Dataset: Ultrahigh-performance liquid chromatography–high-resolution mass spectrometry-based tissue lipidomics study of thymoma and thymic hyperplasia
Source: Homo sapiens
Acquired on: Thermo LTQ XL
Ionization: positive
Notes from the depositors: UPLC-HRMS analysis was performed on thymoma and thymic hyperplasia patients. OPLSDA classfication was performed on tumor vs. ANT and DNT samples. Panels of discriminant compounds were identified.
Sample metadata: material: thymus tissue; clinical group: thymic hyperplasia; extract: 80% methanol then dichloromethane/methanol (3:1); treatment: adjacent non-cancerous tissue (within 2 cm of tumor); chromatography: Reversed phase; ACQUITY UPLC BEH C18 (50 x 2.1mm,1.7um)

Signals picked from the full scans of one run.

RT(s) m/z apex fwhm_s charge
512 551.307 1.3e4 6 -
512 104.070 1.2e4 20 -
513 174.160 3.1e4 19 -
513 686.570 2.0e4 10 1
513 116.070 1.4e4 9 -
514 115.122 3.2e4 18 -
514 111.091 2.6e4 18 -
514 100.847 2.2e4 7 -
514 113.107 8.6e4 54 -
514 719.605 7.3e4 10 1
514 818.566 2.5e4 12 1
514 429.403 1.8e4 13 1
514 934.634 1.8e4 11 -
514 116.143 1.7e4 9 -
514 145.169 1.7e4 19 -
514 912.643 1.5e4 10 -
514 274.274 1.4e4 20 -
514 636.577 1.4e4 13 1
514 184.073 1.3e4 19 -
515 608.523 8.3e4 9 1
515 177.033 6.5e4 51 -
515 636.555 3.7e4 6 1
515 279.159 3.7e4 52 -
515 311.013 3.3e4 23 -
515 139.122 1.6e4 8 -
515 685.609 1.5e4 17 -
515 730.537 1.4e4 10 1
516 118.086 5.8e4 54 -
516 102.091 3.4e4 50 -
517 1121.086 1.8e4 5 1
518 1076.028 4.8e4 6 1
518 436.341 1.4e4 15 -
519 776.556 9.6e4 20 1
519 794.568 9.6e4 10 1
519 560.499 1.4e4 9 -
520 822.597 1.3e4 11 -
521 726.545 4.2e4 18 -
521 744.605 1.9e4 5 -
521 797.622 1.5e4 9 -
521 846.634 1.3e4 14 -
522 551.300 1.1e4 11 -
523 735.486 2.4e4 5 1
523 736.483 1.5e4 11 -
524 760.545 9.6e4 7 -
524 163.128 4.0e4 4 -
524 734.809 3.3e4 12 -
524 734.324 2.8e4 11 -
524 734.298 2.2e4 13 2
524 735.004 2.0e4 6 -
524 736.618 1.9e4 12 -
524 733.609 1.8e4 5 -
524 734.906 1.7e4 10 3
524 735.228 1.5e4 12 -
524 736.742 1.3e4 8 -
525 735.523 5.0e4 4 -
525 850.536 1.9e4 18 -
525 734.280 1.7e4 11 -
525 735.396 1.7e4 8 -
525 734.227 1.3e4 12 -
525 735.123 1.2e4 8 3
525 734.499 1.0e5 13 1
525 734.473 8.4e4 11 -
525 734.669 7.4e4 12 1
525 756.549 3.7e4 13 1
525 183.770 2.5e4 11 -
525 198.710 2.4e4 20 -
525 734.867 2.4e4 16 3
525 734.951 2.3e4 6 2
525 734.237 2.2e4 6 -
525 734.898 2.2e4 10 3
525 734.848 2.1e4 15 3
525 734.252 2.0e4 11 -
525 734.883 1.9e4 15 3
525 734.974 1.6e4 7 -
525 735.265 1.3e4 8 2
525 736.268 1.2e4 7 -
526 752.557 7.8e4 15 1
526 163.128 7.7e4 4 -
526 163.240 5.8e4 6 -
526 734.914 2.8e4 10 2
526 735.388 2.3e4 9 3
526 734.841 2.2e4 11 3
526 734.924 2.2e4 8 3
526 735.403 2.2e4 11 3
526 824.613 1.9e4 16 -
526 800.602 1.8e4 7 -
526 734.959 1.8e4 10 -
526 734.205 1.6e4 7 -
526 734.944 1.6e4 12 -
526 734.217 1.5e4 12 -
526 734.241 1.4e4 13 -
526 728.825 1.2e4 9 3
527 735.613 8.4e4 7 -
527 183.645 6.6e4 16 2
527 166.019 6.0e4 4 -
527 735.491 3.9e4 12 -
527 734.353 3.8e4 9 3
527 734.817 3.0e4 10 3
527 735.439 3.0e4 12 1
527 734.370 3.0e4 12 3
